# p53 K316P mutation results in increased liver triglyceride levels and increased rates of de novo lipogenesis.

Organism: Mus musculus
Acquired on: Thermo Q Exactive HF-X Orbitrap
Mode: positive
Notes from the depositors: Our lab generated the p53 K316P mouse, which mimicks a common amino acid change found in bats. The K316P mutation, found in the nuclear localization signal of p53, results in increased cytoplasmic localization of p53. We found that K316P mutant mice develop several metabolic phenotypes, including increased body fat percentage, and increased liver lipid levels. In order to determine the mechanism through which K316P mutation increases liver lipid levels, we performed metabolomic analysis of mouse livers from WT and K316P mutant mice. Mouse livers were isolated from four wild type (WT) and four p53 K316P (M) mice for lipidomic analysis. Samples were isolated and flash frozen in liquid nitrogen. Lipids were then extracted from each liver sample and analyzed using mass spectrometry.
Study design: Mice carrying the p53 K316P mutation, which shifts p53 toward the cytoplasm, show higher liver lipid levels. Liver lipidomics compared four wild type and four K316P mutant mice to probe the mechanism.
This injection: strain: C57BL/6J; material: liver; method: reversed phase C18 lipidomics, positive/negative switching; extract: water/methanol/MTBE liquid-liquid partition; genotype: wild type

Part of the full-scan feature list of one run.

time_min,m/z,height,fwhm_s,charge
12.39,1485.3043,2.3e7,5,1
12.39,633.6280,9.3e6,7,-
12.39,821.7100,6.0e6,8,1
12.39,735.7359,4.5e6,8,-
12.39,794.5797,3.6e6,5,-
12.39,795.5878,3.1e6,5,-
12.39,914.6191,3.1e6,8,1
12.39,655.6431,3.1e6,9,-
12.39,750.7528,2.8e6,7,-
12.39,843.1632,2.3e6,5,-
12.41,1245.0329,9.9e6,7,2
12.41,654.6136,6.0e6,7,1
12.41,226.1201,2.9e6,5,-
12.41,218.6817,2.5e6,5,-
12.41,1650.3748,2.1e6,9,-
12.41,284.3314,1.2e6,57,-
12.41,244.2908,8.3e5,20,-
12.44,1459.2887,9.2e6,5,1
12.44,802.6284,4.9e6,8,1
12.44,661.6129,4.7e6,8,1
12.44,545.5074,4.2e6,5,-
12.44,477.4453,2.8e6,5,-
12.44,711.6314,2.2e6,5,-
12.44,218.6761,2.2e6,15,-
12.46,660.5696,2.5e7,7,1
12.46,574.5926,2.0e7,5,1
12.46,282.2791,2.0e7,9,1
12.46,835.6009,1.4e7,8,1
12.46,709.7189,1.1e7,4,1
12.46,1270.2333,8.8e6,5,1
12.46,723.7347,7.7e6,5,1
12.46,340.3575,6.2e6,5,-
12.46,1442.2389,5.5e6,5,-
12.46,252.2686,5.3e6,7,-
12.46,768.6727,2.6e6,12,-
12.46,1335.1804,1.7e6,5,-
12.46,324.3265,9.4e5,25,-
12.48,682.5986,1.8e7,12,1
12.48,656.5828,1.7e7,12,1
12.48,383.3159,1.1e7,14,1
12.48,551.5041,1.0e7,15,1
12.48,262.2531,8.9e6,5,1
12.48,853.7286,6.8e6,16,1
12.48,409.3314,5.4e6,12,1
12.48,1284.1494,4.0e6,5,-
12.48,628.6214,3.8e6,5,-
12.48,1309.1606,3.4e6,5,1
12.48,880.7497,2.9e6,23,-
12.48,878.8146,1.6e6,14,-
12.48,760.6445,1.3e6,7,-
12.48,1186.8469,1.1e6,23,-
12.48,1052.7674,1.1e6,11,-
12.48,1280.3359,1.1e6,5,-
12.48,897.7754,9.6e5,10,-
12.50,687.5543,6.7e6,11,1
12.50,708.6132,6.2e6,15,1
12.50,684.6496,3.6e6,7,1
12.50,894.7241,3.6e6,10,-
12.50,981.2786,3.2e6,7,1
12.50,980.2794,3.1e6,7,-
12.50,909.7117,2.5e6,7,-
12.50,858.6921,2.3e6,7,1
12.50,677.5109,1.7e6,11,-
12.50,703.5289,1.7e6,7,-
12.50,1649.3723,1.6e6,9,-
12.50,750.5574,1.5e6,8,-
12.50,368.3891,1.4e6,5,-
12.50,929.7589,1.3e6,5,-
12.50,493.3892,8.3e5,15,-
12.53,850.6544,1.7e7,5,1
12.53,614.6232,1.6e7,7,1
12.53,661.5388,6.8e6,11,1
12.53,832.6784,3.6e6,5,1
12.53,713.5702,3.2e6,11,1
12.53,938.7250,2.3e6,5,-
12.53,828.6454,2.3e6,13,-
12.53,687.6271,2.0e6,7,-
12.53,773.6596,1.4e6,10,-
12.53,786.6620,1.3e6,21,-
12.53,580.5383,1.3e6,22,-
12.53,706.6327,1.2e6,7,-
12.53,593.5983,9.8e5,14,-
12.53,1400.3156,9.7e5,19,-
12.53,927.7445,8.2e5,14,-
12.53,735.5721,8.0e5,22,-
12.53,810.6596,7.9e5,8,-
12.55,650.6453,2.3e7,5,1
12.55,608.6712,1.6e7,7,1
12.55,1176.8590,1.4e7,5,1
12.55,832.7280,2.7e6,14,-
12.55,766.5365,1.6e6,41,-
12.55,907.6801,1.3e6,19,-
12.55,744.5534,8.8e5,22,-
12.55,739.5864,8.3e5,10,-
12.57,672.6270,2.3e7,5,1
12.57,338.3417,3.7e6,60,1
12.57,1591.4433,3.7e6,5,1
12.57,290.2689,1.0e6,25,-
12.57,741.6798,8.3e5,21,-
12.57,671.5607,6.0e5,7,-
12.59,227.1796,2.4e7,7,1
12.59,525.4673,1.7e7,8,1
12.59,214.1719,1.3e7,8,1
12.59,200.1517,9.8e6,7,-
12.59,239.1797,9.8e6,7,-
12.59,254.2030,9.5e6,7,1
12.59,211.1484,7.3e6,7,-
12.59,241.1953,6.2e6,7,-
12.59,226.1720,4.5e6,8,-
12.59,225.1641,3.6e6,7,-
12.59,547.4495,3.0e6,5,-
12.59,215.1801,2.9e6,8,-
12.59,200.1563,2.4e6,7,-
12.59,524.4588,2.3e6,7,-
12.59,861.7421,2.3e6,8,-
12.59,744.7714,2.1e6,5,-
12.59,607.3919,1.6e6,10,-
12.59,487.2315,1.5e6,4,-
12.59,429.3196,1.1e6,14,-
12.59,685.5747,1.1e6,8,-
12.59,792.6722,1.1e6,12,-
12.59,575.2844,1.0e6,16,-
12.59,654.5670,1.0e6,18,-
12.59,1080.8014,7.9e5,14,-
12.62,1071.9094,2.6e7,7,1
12.62,663.4542,8.2e6,12,1
12.62,912.7659,4.9e6,14,1
12.62,793.6860,4.6e6,5,-
12.62,738.6195,4.2e6,7,-
12.62,365.1057,2.1e6,42,-
12.62,705.5014,2.0e6,10,1
12.62,212.1564,1.6e6,5,-
12.62,267.2117,1.4e6,8,-
12.62,645.5449,1.3e6,19,-
12.62,327.2531,9.9e5,18,-
12.62,473.3456,9.4e5,7,-
12.62,590.4863,8.7e5,12,-
12.62,592.5013,8.5e5,12,-
12.62,639.4979,8.5e5,18,-
12.64,624.6296,1.5e7,6,1
12.64,851.6996,9.7e6,12,1
12.64,690.6377,9.2e6,7,1
12.64,606.6190,6.9e6,7,1
12.64,684.6287,5.1e6,6,1
12.64,716.6544,3.6e6,8,1
12.64,722.6303,2.9e6,8,1
12.64,644.6353,2.9e6,8,1
12.64,804.6836,2.8e6,6,-
12.64,696.6136,2.3e6,11,1
12.64,619.5285,2.3e6,15,1
12.64,365.2781,2.3e6,14,-
12.64,746.6656,1.8e6,7,-
12.64,800.6782,1.5e6,6,-
12.64,863.6972,1.5e6,18,-
12.64,675.5550,1.4e6,18,1
12.64,537.4885,1.2e6,21,-
12.64,397.3322,1.2e6,10,-
12.64,792.6236,1.2e6,10,-
12.64,393.3093,1.0e6,11,-
12.64,531.2585,9.7e5,11,-
12.64,358.3684,9.6e5,23,-
12.64,748.6447,8.1e5,7,-
12.64,774.6629,6.8e5,12,-
12.66,668.6557,7.5e6,10,1
12.66,855.7447,6.7e6,18,1
12.66,881.7597,4.5e6,19,1
12.66,886.7513,4.5e6,16,1
12.66,813.6883,4.1e6,14,-
12.66,676.6602,2.5e6,8,1
12.66,706.6710,2.0e6,8,1
12.66,967.7400,1.9e6,14,1
12.66,727.5864,1.6e6,7,1
12.66,701.5701,1.5e6,11,-
12.66,643.5280,1.4e6,19,-
12.66,745.6322,1.3e6,19,-
12.66,1282.2328,1.3e6,7,-
12.66,933.6927,1.2e6,14,-
12.66,867.6500,9.0e5,14,-
12.66,226.2169,7.2e5,18,-
12.66,630.5552,7.1e5,14,-
12.69,895.7362,1.1e7,21,-
12.69,921.7523,4.9e6,18,1
12.69,917.7225,4.3e6,23,1
12.69,891.7063,3.5e6,8,1
12.69,1183.0714,2.2e6,7,-
12.69,613.4828,2.0e6,14,1
12.69,870.7243,1.8e6,14,-
12.69,911.7101,1.7e6,22,-
12.69,969.6952,1.7e6,10,1
12.69,641.5127,1.3e6,19,1
12.69,917.7990,1.2e6,10,-
12.69,959.7072,7.9e5,12,-
12.69,791.6163,7.3e5,12,-
12.71,600.6086,2.6e7,5,1
12.71,1294.2347,1.7e7,5,1
12.71,674.5834,1.3e7,7,1
12.71,642.6383,4.7e6,7,1
12.71,588.6083,3.5e6,5,-
12.71,1014.7550,2.9e6,5,-
12.71,723.7348,2.9e6,5,-
